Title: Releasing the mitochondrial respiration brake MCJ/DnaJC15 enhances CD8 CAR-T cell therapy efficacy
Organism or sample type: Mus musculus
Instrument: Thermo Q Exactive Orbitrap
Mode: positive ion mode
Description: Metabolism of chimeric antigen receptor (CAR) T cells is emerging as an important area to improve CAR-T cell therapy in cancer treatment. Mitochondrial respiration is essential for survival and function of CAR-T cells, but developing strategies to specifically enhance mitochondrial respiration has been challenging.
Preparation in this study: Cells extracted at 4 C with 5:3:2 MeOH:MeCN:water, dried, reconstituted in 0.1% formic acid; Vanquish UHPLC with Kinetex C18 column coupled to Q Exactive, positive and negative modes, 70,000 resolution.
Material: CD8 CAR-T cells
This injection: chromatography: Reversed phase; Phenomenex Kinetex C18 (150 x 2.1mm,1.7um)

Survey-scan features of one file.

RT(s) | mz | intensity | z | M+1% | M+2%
73 | 166.097 | 5.5e4 | - | - | -
73 | 217.155 | 6.4e4 | - | - | -
73 | 171.993 | 4.2e5 | - | - | -
73 | 83.517 | 5.7e4 | - | - | -
73 | 233.100 | 4.2e4 | - | - | -
74 | 130.008 | 1.2e6 | - | - | -
74 | 146.039 | 5.3e4 | - | - | -
74 | 99.512 | 9.1e5 | - | - | -
74 | 176.013 | 7.1e5 | - | - | -
74 | 181.986 | 6.7e4 | - | - | -
75 | 237.221 | 4.7e4 | - | - | -
75 | 112.528 | 6.5e4 | - | - | -
75 | 233.967 | 4.5e4 | - | - | -
76 | 128.019 | 5.0e4 | - | - | -
76 | 386.121 | 4.2e4 | - | - | -
76 | 90.028 | 4.8e4 | - | - | -
76 | 331.598 | 4.2e4 | - | - | -
76 | 110.522 | 1.7e5 | - | - | -
77 | 90.009 | 2.6e5 | - | - | -
77 | 282.910 | 4.8e4 | - | - | -
77 | 247.129 | 3.8e4 | - | - | -
77 | 163.046 | 3.7e4 | - | - | -
77 | 204.089 | 3.7e4 | - | - | -
77 | 247.943 | 9.6e4 | - | - | -
77 | 367.150 | 9.0e4 | - | - | -
78 | 124.039 | 5.1e4 | - | - | -
78 | 202.078 | 8.4e5 | - | - | -
78 | 141.959 | 1.1e6 | - | - | -
78 | 94.547 | 3.7e4 | - | - | -
79 | 77.999 | 1.9e5 | - | - | -
79 | 131.082 | 4.2e4 | - | - | -
79 | 99.012 | 7.9e4 | - | - | -
79 | 139.982 | 6.8e4 | - | - | -
79 | 101.060 | 5.5e4 | - | - | -
80 | 90.528 | 3.8e4 | - | - | -
80 | 70.013 | 9.1e5 | - | - | -
80 | 143.997 | 1.1e5 | - | - | -
80 | 99.044 | 7.2e4 | - | - | -
80 | 102.553 | 5.0e4 | - | - | -
81 | 343.605 | 1.0e5 | - | - | -
